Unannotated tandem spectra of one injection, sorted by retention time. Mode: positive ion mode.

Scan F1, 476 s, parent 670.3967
- 232.1183 | 100
- 131.0707 | 76
- 341.3074 | 49
- 622.0374 | 17
- 233.1215 | 16
- 184.0728 | 14
- 113.0583 | 14
- 342.3041 | 13
- 214.1059 | 12
- 103.0371 | 11

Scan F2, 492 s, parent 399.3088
- 399.3096 | 100
- 175.0172 | 25
- 231.0786 | 20
- 147.1191 | 4

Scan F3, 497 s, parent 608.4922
- 130.1218 | 100
- 293.2127 | 55
- 310.2391 | 32
- 154.1209 | 30
- 328.2527 | 17
- 547.2327 | 14
- 282.2415 | 13
- 292.2270 | 13
- 608.4878 | 9
- 590.4865 | 8

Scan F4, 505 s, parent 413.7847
- 339.2219 | 100
- 357.2313 | 46
- 359.2507 | 22
- 163.0160 | 16
- 340.2236 | 15
- 184.0706 | 14
- 321.2095 | 12
- 341.2318 | 12
- 358.2365 | 12
- 125.0002 | 11

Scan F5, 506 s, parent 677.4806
- 677.4814 | 100
- 184.0731 | 11
- 353.2642 | 2
- 504.3507 | 1
- 339.2189 | 1

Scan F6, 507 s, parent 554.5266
- 554.5251 | 100
- 184.1718 | 37
- 170.1528 | 24
- 552.5084 | 10
- 184.0734 | 8
- 154.1243 | 7
- 165.0935 | 6
- 354.3297 | 6
- 171.1601 | 4
- 537.4966 | 4

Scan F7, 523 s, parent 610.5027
- 130.1226 | 100
- 154.1212 | 30
- 293.2105 | 29
- 610.5050 | 21
- 310.2376 | 19
- 328.2473 | 13
- 592.4994 | 11
- 377.2695 | 10
- 131.1248 | 9
- 294.2135 | 8

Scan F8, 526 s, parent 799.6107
- 184.0727 | 100
- 146.9798 | 11
- 788.6149 | 8
- 185.0757 | 6
- 751.5331 | 5
- 627.5385 | 4
- 789.6241 | 4
- 605.5486 | 3
- 796.6208 | 3
- 504.3445 | 3

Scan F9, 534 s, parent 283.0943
- 201.0568 | 100
- 171.0436 | 69
- 135.0447 | 63
- 143.0504 | 52
- 242.2472 | 30

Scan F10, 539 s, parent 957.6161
- 337.2744 | 100
- 615.4991 | 83
- 335.2589 | 75
- 616.5023 | 34
- 261.2216 | 32
- 597.4894 | 26
- 338.2782 | 21
- 336.2626 | 19
- 598.4920 | 10
- 339.2850 | 8

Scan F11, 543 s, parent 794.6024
- 184.0732 | 100
- 185.0761 | 25
- 735.5309 | 19
- 794.6037 | 18
- 186.0782 | 14
- 146.9815 | 9
- 736.5356 | 9
- 791.6251 | 8
- 790.6237 | 5
- 589.5580 | 4

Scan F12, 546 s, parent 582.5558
- 582.5577 | 100
- 184.1694 | 52
- 185.1732 | 8
- 382.3666 | 4
- 565.5358 | 3
- 182.1554 | 2
- 184.0740 | 2
- 580.5410 | 2
- 255.2439 | 2
- 456.4600 | 2

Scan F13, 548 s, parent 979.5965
- 979.5982 | 100
- 810.5963 | 15
- 977.5794 | 7
- 184.0753 | 6
- 811.6092 | 4
- 751.5320 | 3

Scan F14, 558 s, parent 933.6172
- 313.2747 | 100
- 335.2581 | 84
- 261.2209 | 48
- 573.4883 | 33
- 591.4984 | 26
- 336.2619 | 19
- 314.2773 | 17
- 592.4993 | 11
- 574.4905 | 11
- 262.2236 | 9

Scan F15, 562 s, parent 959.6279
- 339.2899 | 100
- 335.2582 | 78
- 617.5146 | 45
- 261.2213 | 35
- 599.5042 | 31
- 340.2931 | 25
- 618.5159 | 21
- 336.2630 | 17
- 600.5096 | 13
- 956.6064 | 11

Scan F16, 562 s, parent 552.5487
- 552.5483 | 100
- 170.1532 | 57
- 171.1590 | 11
- 366.3734 | 6
- 184.1694 | 6
- 550.6273 | 5
- 550.5300 | 4
- 184.0717 | 4
- 534.5303 | 4
- 440.4609 | 4

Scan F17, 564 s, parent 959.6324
- 956.5982 | 100
- 955.5969 | 70
- 339.2888 | 51
- 335.2573 | 42
- 957.5955 | 31
- 261.2222 | 21
- 617.5131 | 21
- 184.0744 | 19
- 599.5024 | 14
- 336.2623 | 11

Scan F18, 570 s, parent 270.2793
- 270.2814 | 100
- 252.2696 | 15
- 84.0809 | 15
- 98.0981 | 5

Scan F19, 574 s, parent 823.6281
- 423.3093 | 100
- 184.0730 | 35
- 424.3123 | 29
- 425.3167 | 4

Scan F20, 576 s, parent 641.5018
- 516.4769 | 100
- 498.4667 | 40
- 517.4835 | 31
- 499.4701 | 29
- 260.2395 | 27
- 334.3093 | 14
- 184.0728 | 11
- 123.1170 | 8
- 623.4813 | 5
- 500.4760 | 5

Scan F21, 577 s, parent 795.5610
- 184.0735 | 100
- 185.0766 | 16
- 613.4783 | 15
- 337.2741 | 14
- 186.0776 | 14
- 335.2581 | 12
- 737.4745 | 12
- 146.9820 | 7
- 261.2224 | 6
- 615.4984 | 6

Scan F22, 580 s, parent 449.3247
- 187.0366 | 100
- 449.3217 | 17
- 447.2896 | 15
- 188.0389 | 15
- 205.0475 | 5

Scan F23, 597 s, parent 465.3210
- 465.3207 | 100
- 355.2834 | 35
- 327.2484 | 18
- 243.1561 | 15
- 265.1405 | 12
- 377.2607 | 12

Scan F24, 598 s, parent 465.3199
- 465.3192 | 100
- 355.2843 | 38
- 265.1412 | 28
- 243.1599 | 27
- 327.2563 | 26
- 463.3148 | 20

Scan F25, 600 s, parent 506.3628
- 375.2108 | 100
- 431.2727 | 59
- 487.3368 | 57
- 376.2157 | 42
- 319.1435 | 31
- 432.2760 | 25

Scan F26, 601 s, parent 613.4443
- 613.4446 | 100
- 319.2255 | 11
- 333.2032 | 5
- 611.4296 | 5
- 610.4755 | 3
- 335.2168 | 3
- 320.2313 | 2
- 317.2075 | 2
- 293.2052 | 2
- 125.0838 | 2

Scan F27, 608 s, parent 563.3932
- 184.1692 | 100
- 563.3931 | 67
- 366.3761 | 35
- 561.5360 | 20
- 310.3065 | 17
- 185.1736 | 13
- 285.2439 | 13
- 264.2720 | 11
- 135.1147 | 10
- 177.0572 | 10

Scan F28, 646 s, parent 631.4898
- 631.4906 | 100
- 629.4753 | 34
- 132.1021 | 13
- 268.3003 | 9
- 337.1666 | 7
- 375.2510 | 6
- 349.1309 | 6
- 346.2324 | 6
- 319.2248 | 5

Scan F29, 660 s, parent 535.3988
- 262.2530 | 100
- 535.3972 | 67
- 280.2655 | 13
- 263.2577 | 12
- 282.2799 | 12
- 425.3654 | 10
- 250.2532 | 9
- 397.3348 | 8
- 533.4196 | 8
- 299.3099 | 6

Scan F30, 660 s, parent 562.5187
- 264.2701 | 100
- 262.2534 | 47
- 282.2813 | 31
- 265.2722 | 25
- 263.2570 | 12
- 279.2328 | 12
- 252.2688 | 11
- 544.5063 | 7
- 280.2649 | 7
- 137.1304 | 7

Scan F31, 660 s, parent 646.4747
- 646.4738 | 100
- 291.1905 | 16
- 319.2240 | 15
- 644.4819 | 14
- 557.4201 | 11
- 529.3877 | 10
- 355.2831 | 10
- 643.4549 | 9
- 321.2390 | 8
- 327.2537 | 7

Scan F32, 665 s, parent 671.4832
- 671.4847 | 100
- 317.2066 | 17
- 629.3715 | 16
- 355.2826 | 10
- 319.2234 | 8
- 273.1911 | 7
- 569.3216 | 6
- 584.4481 | 6
- 383.3186 | 5
- 625.3730 | 5

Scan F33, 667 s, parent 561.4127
- 262.2529 | 100
- 561.4111 | 50
- 280.2646 | 18
- 263.2568 | 15
- 250.2512 | 7
- 257.1725 | 6
- 544.5081 | 6
- 559.5195 | 6
- 451.3753 | 5
- 279.1550 | 5

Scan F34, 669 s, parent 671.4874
- 671.4865 | 100
- 263.1617 | 13
- 289.1789 | 13
- 583.4302 | 8
- 293.2101 | 7
- 383.3175 | 6
- 317.2084 | 5
- 669.4665 | 5
- 415.2488 | 4
- 355.2925 | 4

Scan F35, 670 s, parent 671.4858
- 671.4852 | 100
- 273.1887 | 17
- 355.2845 | 16
- 585.4467 | 15
- 353.2703 | 14
- 381.3006 | 14
- 383.3198 | 12
- 263.1558 | 9
- 321.2419 | 8
- 447.3121 | 7

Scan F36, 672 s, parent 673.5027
- 673.5027 | 100
- 671.4856 | 53
- 273.1875 | 13
- 585.4482 | 9
- 383.3146 | 7
- 355.2811 | 7
- 293.2076 | 6
- 319.2258 | 5
- 317.2079 | 5
- 419.2749 | 5

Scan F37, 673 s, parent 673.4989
- 673.5020 | 100
- 671.4823 | 23
- 355.2890 | 11
- 585.4453 | 6
- 319.2217 | 5
- 265.1750 | 4
- 671.6089 | 4
- 587.4548 | 4
- 353.2666 | 3
- 273.1899 | 3

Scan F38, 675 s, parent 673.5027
- 673.5024 | 100
- 319.2239 | 11
- 671.4843 | 9
- 585.4476 | 7
- 445.2953 | 6
- 321.2397 | 5
- 320.2310 | 4
- 265.1775 | 4
- 355.2873 | 4
- 293.2090 | 3

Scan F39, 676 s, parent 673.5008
- 673.5018 | 100
- 319.2245 | 23
- 355.2815 | 7
- 585.4496 | 7
- 445.2904 | 7
- 356.2902 | 5
- 671.4868 | 5
- 586.4542 | 5
- 557.4203 | 4
- 320.2243 | 4

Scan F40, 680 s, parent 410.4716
- 410.4724 | 100
- 109.0642 | 19
- 97.0634 | 7
- 395.3643 | 4
- 135.1166 | 2

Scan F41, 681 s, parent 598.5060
- 299.2207 | 100
- 491.4092 | 80
- 595.3792 | 58
- 366.4075 | 54
- 407.3165 | 48
- 300.2225 | 40
- 155.1404 | 31
- 321.2035 | 30
- 263.2378 | 28
- 435.3457 | 28

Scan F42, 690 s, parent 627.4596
- 627.4622 | 100
- 624.0373 | 12
- 327.2523 | 11
- 517.4249 | 11
- 518.4183 | 7
- 624.3761 | 7
- 313.2756 | 6
- 563.4315 | 6
- 349.2384 | 6
- 539.4056 | 6

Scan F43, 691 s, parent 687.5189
- 687.5178 | 100
- 685.5411 | 13
- 685.4359 | 12
- 445.2951 | 9
- 319.2245 | 9
- 259.1720 | 8
- 601.4873 | 8
- 684.5573 | 7
- 621.4762 | 7
- 369.3009 | 7

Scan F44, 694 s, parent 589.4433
- 589.4439 | 100
- 479.4083 | 11
- 501.3923 | 9
- 285.2098 | 6
- 409.3268 | 5
- 587.4696 | 5
- 141.1257 | 4
- 587.5493 | 3
- 308.1924 | 3
- 155.1431 | 3

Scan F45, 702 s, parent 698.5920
- 293.2087 | 100
- 409.3327 | 78
- 419.2772 | 58
- 613.4803 | 41
- 397.2941 | 36
- 591.4991 | 34
- 319.2247 | 28
- 383.3119 | 28
- 381.3004 | 26
- 317.2068 | 25

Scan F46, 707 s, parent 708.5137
- 607.3918 | 100
- 663.4529 | 88
- 551.3290 | 85
- 495.2661 | 66
- 664.4574 | 44
- 608.3949 | 44
- 552.3320 | 32
- 496.2692 | 23
- 439.2046 | 10
- 665.4590 | 9

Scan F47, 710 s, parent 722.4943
- 685.4364 | 100
- 607.3936 | 66
- 551.3276 | 64
- 495.2658 | 45
- 663.4534 | 43
- 686.4379 | 28
- 608.3931 | 22
- 664.4560 | 21
- 552.3357 | 20
- 496.2689 | 16

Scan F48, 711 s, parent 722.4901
- 685.4382 | 100
- 551.3279 | 60
- 607.3913 | 53
- 663.4534 | 41
- 495.2637 | 29
- 686.4410 | 24
- 608.3934 | 22
- 552.3243 | 17
- 664.4546 | 12
- 496.2659 | 9

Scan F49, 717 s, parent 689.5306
- 689.5317 | 100
- 687.1376 | 58
- 686.8022 | 42
- 687.4696 | 35
- 686.4425 | 26
- 687.8080 | 19
- 686.1152 | 12
- 321.2426 | 7
- 601.4789 | 7
- 322.2418 | 4

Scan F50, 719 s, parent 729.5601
- 727.5466 | 100
- 729.5639 | 71
- 317.2119 | 9
- 319.2247 | 8
- 685.4286 | 6
- 445.2930 | 5
- 447.3034 | 5
- 639.4955 | 4
- 686.4458 | 3
- 321.2387 | 3

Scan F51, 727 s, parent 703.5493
- 703.5482 | 100
- 701.5336 | 55
- 293.2091 | 10
- 319.2261 | 9
- 321.2388 | 7
- 475.3410 | 6
- 447.3070 | 5
- 383.3152 | 5
- 613.4810 | 4
- 587.4676 | 4

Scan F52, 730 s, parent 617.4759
- 617.4772 | 100
- 540.0084 | 20
- 507.4376 | 18
- 264.2683 | 17
- 529.4308 | 16
- 409.3317 | 12
- 313.2420 | 10
- 475.9917 | 9
- 353.2638 | 9
- 558.0119 | 9

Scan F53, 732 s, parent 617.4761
- 617.4785 | 100
- 540.0040 | 13
- 264.2692 | 10
- 507.4457 | 10
- 558.0075 | 7
- 615.4879 | 7
- 313.2332 | 6
- 475.9927 | 5
- 415.9705 | 5
- 615.5829 | 4

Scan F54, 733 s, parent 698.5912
- 383.3164 | 100
- 321.2422 | 74
- 447.3063 | 69
- 615.4952 | 48
- 411.3490 | 37
- 593.5172 | 34
- 425.3239 | 32
- 384.3196 | 23
- 293.2092 | 20
- 409.3305 | 19

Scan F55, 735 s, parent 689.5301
- 689.5303 | 100
- 601.4827 | 11
- 321.2413 | 10
- 686.4442 | 9
- 322.2393 | 5
- 447.3079 | 5
- 687.5162 | 4
- 370.3109 | 4
- 369.3069 | 3
- 602.4863 | 3

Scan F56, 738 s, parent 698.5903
- 383.3154 | 100
- 321.2395 | 80
- 615.5005 | 57
- 447.3098 | 46
- 593.5128 | 42
- 293.2097 | 34
- 411.3465 | 25
- 419.2781 | 18
- 384.3168 | 17
- 425.3304 | 16

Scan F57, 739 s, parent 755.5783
- 755.5825 | 100
- 319.2245 | 14
- 639.4977 | 7
- 473.3269 | 7
- 184.0748 | 6
- 753.5536 | 4
- 437.3632 | 4
- 640.5084 | 3
- 320.2311 | 3
- 641.5057 | 2

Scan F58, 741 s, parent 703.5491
- 703.5503 | 100
- 321.2405 | 14
- 447.3061 | 8
- 615.4943 | 7
- 383.3163 | 7
- 293.2115 | 6
- 617.5064 | 5
- 323.2521 | 3
- 322.2459 | 3
- 411.3521 | 3

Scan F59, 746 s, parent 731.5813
- 731.5766 | 100
- 729.5641 | 92
- 319.2222 | 13
- 321.2428 | 7
- 409.3380 | 5
- 643.5234 | 4
- 433.3247 | 4
- 613.4839 | 3
- 411.3579 | 3
- 641.4982 | 3

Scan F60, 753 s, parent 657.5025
- 657.5067 | 100
- 355.2802 | 8
- 547.4806 | 7
- 570.4528 | 6
- 569.4449 | 6
- 548.4756 | 5

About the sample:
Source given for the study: food metagenome
MS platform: maXis
Preparation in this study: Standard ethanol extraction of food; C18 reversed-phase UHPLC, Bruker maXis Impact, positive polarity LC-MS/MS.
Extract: ethanol
Method: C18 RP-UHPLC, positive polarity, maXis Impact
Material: food
Dataset: GFOP - Food - Plate9 complex
Tags: Global FoodOmics, GFOP, food, complex, metabolome, microbiome
